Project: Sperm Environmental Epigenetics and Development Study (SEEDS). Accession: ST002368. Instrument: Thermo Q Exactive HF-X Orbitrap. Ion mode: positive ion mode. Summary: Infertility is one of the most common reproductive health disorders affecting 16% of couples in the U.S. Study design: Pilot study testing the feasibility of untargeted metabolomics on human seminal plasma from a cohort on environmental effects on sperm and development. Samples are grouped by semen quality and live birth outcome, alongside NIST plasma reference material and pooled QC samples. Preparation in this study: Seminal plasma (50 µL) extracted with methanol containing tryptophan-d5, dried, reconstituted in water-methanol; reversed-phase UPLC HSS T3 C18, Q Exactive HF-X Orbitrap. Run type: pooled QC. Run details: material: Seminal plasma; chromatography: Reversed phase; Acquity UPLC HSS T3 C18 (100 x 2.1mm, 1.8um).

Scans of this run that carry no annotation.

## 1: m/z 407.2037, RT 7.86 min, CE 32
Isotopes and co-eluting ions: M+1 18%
	[82.035,3]
	[86.097,3]
	[100.945,3]
	[110.072,3]
	[389.193,6]
	[407.204,100]

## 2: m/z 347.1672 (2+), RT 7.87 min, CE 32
	[85.029,29]
	[140.116,13]
	[203.131,12]
	[204.132,15]
	[288.152,13]
	[302.824,12]
	[329.174,21]
	[347.166,100]
	[671.344,37]
	[672.339,11]

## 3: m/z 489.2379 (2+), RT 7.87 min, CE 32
	[70.065,52]
	[86.096,63]
	[110.071,41]
	[115.089,26]
	[120.081,100]
	[201.123,31]
	[245.079,56]
	[299.637,27]
	[342.177,45]
	[445.298,50]

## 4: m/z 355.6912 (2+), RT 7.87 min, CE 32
	[86.096,79]
	[110.072,34]
	[134.118,62]
	[162.113,23]
	[165.092,27]
	[167.036,32]
	[304.180,100]
	[304.678,35]
	[327.187,27]
	[355.688,59]

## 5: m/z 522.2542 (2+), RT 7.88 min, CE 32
	[84.044,61]
	[84.081,61]
	[86.096,100]
	[110.072,79]
	[120.082,44]
	[129.103,70]
	[136.077,67]
	[201.122,46]
	[661.325,56]
	[760.385,65]

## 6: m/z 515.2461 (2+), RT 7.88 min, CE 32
	[72.081,51]
	[84.045,44]
	[84.081,67]
	[86.097,54]
	[102.055,25]
	[110.072,100]
	[120.081,42]
	[129.103,81]
	[136.075,29]
	[532.269,27]

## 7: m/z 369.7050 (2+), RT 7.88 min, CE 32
	[83.228,51]
	[87.044,51]
	[95.085,70]
	[135.119,70]
	[147.116,100]
	[161.132,78]
	[175.149,50]
	[189.159,62]
	[302.762,51]
	[709.714,55]

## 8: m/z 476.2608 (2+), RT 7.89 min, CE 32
	[84.045,8]
	[86.097,22]
	[101.071,14]
	[128.108,8]
	[129.103,8]
	[173.129,100]
	[201.124,19]
	[207.114,14]
	[751.398,29]
	[752.396,9]

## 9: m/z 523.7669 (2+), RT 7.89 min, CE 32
	[84.045,43]
	[86.097,50]
	[110.072,34]
	[118.087,46]
	[159.092,100]
	[188.104,53]
	[216.099,39]
	[514.763,51]
	[515.268,56]
	[831.440,65]

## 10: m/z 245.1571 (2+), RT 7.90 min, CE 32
	[70.065,64]
	[113.035,33]
	[120.081,100]
	[183.914,73]
	[199.945,30]
	[213.959,32]
	[217.955,45]
	[218.869,40]
	[231.032,69]
	[236.154,30]

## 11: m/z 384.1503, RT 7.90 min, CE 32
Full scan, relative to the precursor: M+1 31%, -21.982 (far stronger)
	[84.081,2]
	[110.071,3]
	[120.080,2]
	[160.034,48]
	[213.058,2]
	[287.097,4]
	[294.955,3]
	[356.156,3]
	[384.150,100]

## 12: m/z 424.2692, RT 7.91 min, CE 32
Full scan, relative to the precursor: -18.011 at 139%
	[110.071,94]
	[308.183,100]
	[406.251,83]

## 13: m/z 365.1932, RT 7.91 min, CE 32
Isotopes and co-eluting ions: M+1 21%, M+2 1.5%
	[347.182,3]
	[365.193,100]

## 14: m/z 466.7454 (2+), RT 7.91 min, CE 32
	[72.081,46]
	[74.060,61]
	[84.044,29]
	[118.086,53]
	[140.070,33]
	[159.092,87]
	[203.102,100]
	[231.098,51]
	[394.208,43]
	[702.393,73]

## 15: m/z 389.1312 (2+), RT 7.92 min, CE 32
	[101.201,3]
	[144.633,3]
	[262.921,3]
	[389.127,100]
	[635.327,4]
	[755.278,12]
	[756.279,5]

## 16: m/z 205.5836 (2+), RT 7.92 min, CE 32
	[127.956,42]
	[131.049,28]
	[141.935,15]
	[145.967,69]
	[159.946,35]
	[163.978,26]
	[172.986,14]
	[177.957,84]
	[190.996,52]
	[191.972,100]

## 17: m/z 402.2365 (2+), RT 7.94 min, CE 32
	[84.081,38]
	[84.092,6]
	[110.072,17]
	[129.102,25]
	[130.087,13]
	[402.239,100]
	[426.275,13]
	[444.284,16]
	[511.293,6]
	[529.297,5]

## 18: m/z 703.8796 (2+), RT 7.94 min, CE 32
	[110.072,20]
	[120.081,18]
	[129.102,34]
	[136.076,100]
	[235.144,92]
	[263.139,54]
	[332.192,21]
	[703.886,33]
	[903.479,28]
	[1144.620,28]

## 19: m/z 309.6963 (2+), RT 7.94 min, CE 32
	[84.081,62]
	[110.072,100]
	[208.883,26]
	[284.172,27]
	[299.201,24]
	[300.691,69]
	[301.194,31]
	[309.697,70]
	[317.211,28]
	[426.274,24]

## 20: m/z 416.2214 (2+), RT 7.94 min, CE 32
	[72.081,73]
	[86.096,18]
	[118.086,68]
	[130.065,32]
	[159.092,100]
	[187.087,20]
	[334.679,49]
	[397.183,39]
	[510.268,31]
	[696.351,20]

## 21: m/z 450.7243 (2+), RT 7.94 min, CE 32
	[72.081,91]
	[256.130,30]
	[274.189,16]
	[316.193,43]
	[334.200,100]
	[335.210,19]
	[403.232,57]
	[432.281,62]
	[518.265,31]
	[617.328,46]

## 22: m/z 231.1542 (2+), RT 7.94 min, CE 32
	[84.081,47]
	[84.959,28]
	[105.034,94]
	[183.913,32]
	[198.988,24]
	[199.024,39]
	[203.018,29]
	[213.143,40]
	[217.037,100]
	[222.148,56]

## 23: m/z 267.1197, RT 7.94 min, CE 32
	[50.030,64]
	[81.070,84]
	[120.080,96]
	[193.085,100]
	[258.169,62]

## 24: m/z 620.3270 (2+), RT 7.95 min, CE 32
	[86.097,52]
	[101.071,9]
	[102.055,9]
	[110.072,100]
	[120.081,23]
	[129.102,23]
	[136.076,16]
	[326.180,10]
	[526.266,10]
	[914.468,12]

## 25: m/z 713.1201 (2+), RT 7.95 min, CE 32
	[101.071,24]
	[110.071,100]
	[120.081,36]
	[129.102,43]
	[136.076,46]
	[201.125,27]
	[233.163,14]
	[707.331,17]
	[937.932,18]
	[938.401,18]

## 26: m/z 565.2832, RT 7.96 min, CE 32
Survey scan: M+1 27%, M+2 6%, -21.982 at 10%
	[84.081,1]
	[86.096,1]
	[110.072,1]
	[129.102,1]
	[565.283,100]

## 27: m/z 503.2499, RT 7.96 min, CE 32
	[70.065,36]
	[84.081,39]
	[86.097,79]
	[110.071,100]
	[129.103,53]
	[130.050,35]
	[147.077,38]
	[297.186,36]
	[315.194,71]
	[485.234,61]

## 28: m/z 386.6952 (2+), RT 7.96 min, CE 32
	[84.044,100]
	[86.096,82]
	[101.071,38]
	[129.066,19]
	[132.102,41]
	[197.129,48]
	[241.119,21]
	[243.132,28]
	[257.121,14]
	[298.140,27]

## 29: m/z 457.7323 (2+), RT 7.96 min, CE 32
	[72.081,100]
	[201.122,14]
	[212.140,14]
	[239.102,16]
	[256.129,34]
	[284.126,14]
	[403.232,31]
	[405.701,15]
	[532.272,46]
	[631.341,67]

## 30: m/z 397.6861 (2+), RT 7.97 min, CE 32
	[84.045,22]
	[86.097,100]
	[132.102,20]
	[156.102,23]
	[197.128,13]
	[213.122,15]
	[337.173,94]
	[375.693,26]
	[554.250,16]
	[637.287,17]

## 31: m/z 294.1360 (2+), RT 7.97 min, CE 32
	[62.805,3]
	[248.900,6]
	[279.914,3]
	[294.134,100]
	[565.283,97]
	[566.287,22]

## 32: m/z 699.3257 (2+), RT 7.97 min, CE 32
	[110.071,100]
	[120.081,71]
	[201.124,42]
	[213.098,29]
	[233.165,44]
	[677.332,82]
	[677.831,33]
	[851.115,63]
	[851.457,51]
	[916.946,46]

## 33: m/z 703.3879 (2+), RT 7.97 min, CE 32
	[101.071,7]
	[110.071,24]
	[120.081,35]
	[129.102,31]
	[147.078,6]
	[165.102,13]
	[201.124,10]
	[234.108,7]
	[276.135,20]
	[703.388,100]

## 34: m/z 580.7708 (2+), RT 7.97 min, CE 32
	[86.096,16]
	[120.081,100]
	[249.123,12]
	[267.135,19]
	[369.168,13]
	[411.713,11]
	[640.280,47]
	[641.280,12]
	[822.405,10]
	[850.419,28]

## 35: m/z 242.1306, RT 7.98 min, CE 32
	[105.033,6]
	[106.037,7]
	[168.058,100]
	[183.912,56]
	[186.068,38]
	[196.920,5]
	[201.922,18]
	[227.939,18]
	[229.917,6]
	[242.127,24]

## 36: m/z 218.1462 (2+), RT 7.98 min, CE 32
	[84.080,34]
	[99.080,19]
	[129.091,23]
	[138.092,62]
	[152.089,27]
	[187.001,31]
	[195.144,100]
	[195.646,21]
	[205.013,87]
	[209.142,20]

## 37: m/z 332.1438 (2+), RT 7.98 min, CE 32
	[60.081,12]
	[85.028,100]
	[135.117,8]
	[144.102,5]
	[153.127,11]
	[255.159,33]
	[296.156,3]

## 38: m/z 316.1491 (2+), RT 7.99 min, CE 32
	[60.730,14]
	[110.071,19]
	[195.069,21]
	[195.925,18]
	[292.763,17]
	[497.827,17]
	[609.314,100]
	[610.317,28]

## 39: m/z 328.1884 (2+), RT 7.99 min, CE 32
	[110.072,18]
	[273.178,32]
	[273.679,13]
	[282.183,23]
	[296.181,29]
	[296.679,14]
	[305.186,65]
	[305.688,22]
	[319.183,13]
	[328.191,100]

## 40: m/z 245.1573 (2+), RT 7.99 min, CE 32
	[70.065,42]
	[81.070,20]
	[114.103,30]
	[120.081,24]
	[183.913,49]
	[194.125,21]
	[217.955,21]
	[218.869,24]
	[236.152,100]
	[236.655,22]

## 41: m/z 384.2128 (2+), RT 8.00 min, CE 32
	[70.066,26]
	[116.072,21]
	[175.118,96]
	[225.094,37]
	[243.103,57]
	[304.162,22]
	[311.089,28]
	[375.208,100]
	[415.193,24]
	[459.228,62]

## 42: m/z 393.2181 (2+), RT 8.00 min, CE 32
	[175.119,33]
	[215.844,22]
	[225.093,28]
	[243.105,31]
	[259.080,100]
	[311.082,23]
	[375.210,33]
	[375.714,22]
	[459.223,31]
	[473.669,22]

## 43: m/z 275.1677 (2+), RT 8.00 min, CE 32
	[84.960,30]
	[87.055,43]
	[213.641,72]
	[222.648,42]
	[236.643,99]
	[245.648,36]
	[260.895,100]
	[265.671,35]
	[389.278,27]
	[435.278,35]

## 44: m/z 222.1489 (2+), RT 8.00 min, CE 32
	[84.081,5]
	[207.034,5]
	[213.144,6]
	[222.151,5]
	[224.991,3]
	[225.043,100]
	[227.023,9]

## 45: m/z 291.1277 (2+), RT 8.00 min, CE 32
	[202.873,5]
	[208.885,10]
	[218.868,39]
	[220.885,12]
	[261.891,6]
	[269.117,9]
	[277.921,5]
	[291.127,100]
	[302.791,8]
	[308.974,6]

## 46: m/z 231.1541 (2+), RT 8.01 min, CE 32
	[81.070,16]
	[84.081,45]
	[84.960,22]
	[199.023,18]
	[199.065,42]
	[213.143,40]
	[217.032,31]
	[217.076,100]
	[222.150,55]
	[235.088,22]

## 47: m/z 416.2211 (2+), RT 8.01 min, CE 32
	[86.096,90]
	[100.947,59]
	[110.071,100]
	[204.775,74]
	[216.053,61]
	[299.032,62]
	[666.854,68]

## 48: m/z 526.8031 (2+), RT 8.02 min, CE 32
	[84.044,17]
	[86.096,20]
	[110.071,50]
	[201.123,13]
	[461.252,28]
	[461.753,13]
	[517.797,64]
	[518.296,32]
	[522.270,13]
	[526.803,100]

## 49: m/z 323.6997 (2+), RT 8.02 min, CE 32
	[110.071,14]
	[175.119,17]
	[190.874,11]
	[208.884,24]
	[218.870,24]
	[308.931,17]
	[312.176,18]
	[314.695,100]
	[315.194,38]
	[323.702,22]

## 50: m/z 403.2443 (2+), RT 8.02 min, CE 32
	[84.044,7]
	[84.081,55]
	[110.072,13]
	[129.102,25]
	[130.087,10]
	[147.114,7]
	[403.247,100]
	[428.288,13]
	[446.302,24]
	[531.321,6]

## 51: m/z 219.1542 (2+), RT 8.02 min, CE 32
	[84.081,15]
	[131.085,13]
	[139.099,47]
	[153.097,25]
	[173.048,12]
	[187.002,32]
	[190.996,14]
	[201.047,13]
	[205.012,100]
	[210.149,19]

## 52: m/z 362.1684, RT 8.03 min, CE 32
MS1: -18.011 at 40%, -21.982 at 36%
	[86.097,24]
	[92.089,9]
	[156.077,12]
	[203.016,11]
	[362.165,100]

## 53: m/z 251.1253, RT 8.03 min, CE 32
	[84.960,9]
	[98.984,12]
	[119.883,8]
	[174.954,13]
	[188.969,58]
	[204.966,11]
	[206.980,100]
	[218.981,49]
	[220.997,9]
	[236.991,65]

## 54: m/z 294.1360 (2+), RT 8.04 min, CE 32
	[100.076,25]
	[174.901,35]
	[230.891,55]
	[248.165,34]
	[248.901,100]
	[261.908,31]
	[266.910,23]
	[279.921,83]
	[303.744,26]
	[565.291,34]

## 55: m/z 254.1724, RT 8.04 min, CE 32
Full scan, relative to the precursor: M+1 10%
	[240.939,1]
	[254.173,100]

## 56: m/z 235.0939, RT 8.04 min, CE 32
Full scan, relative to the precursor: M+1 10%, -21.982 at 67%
	[50.915,4]
	[84.960,8]
	[179.107,6]
	[188.970,6]
	[189.043,8]
	[202.984,5]
	[220.991,10]
	[228.099,5]
	[235.092,100]

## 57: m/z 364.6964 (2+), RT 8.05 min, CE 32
	[110.072,51]
	[136.077,48]
	[216.143,35]
	[218.869,38]
	[300.659,35]
	[329.178,35]
	[336.927,100]
	[346.179,37]
	[347.185,67]
	[373.536,33]

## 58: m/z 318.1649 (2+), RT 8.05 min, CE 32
	[51.791,33]
	[62.064,33]
	[85.030,33]
	[162.851,34]
	[218.869,82]
	[220.885,68]
	[613.338,100]

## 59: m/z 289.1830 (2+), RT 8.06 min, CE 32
	[154.123,67]
	[155.653,19]
	[183.070,25]
	[201.082,100]
	[217.481,24]
	[218.651,29]
	[219.089,21]
	[242.928,33]
	[243.090,55]
	[246.167,18]

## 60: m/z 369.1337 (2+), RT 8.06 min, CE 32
	[73.296,29]
	[95.085,28]
	[121.102,31]
	[133.104,31]
	[135.117,38]
	[147.117,56]
	[161.132,38]
	[485.519,29]
	[715.358,100]
	[716.362,30]
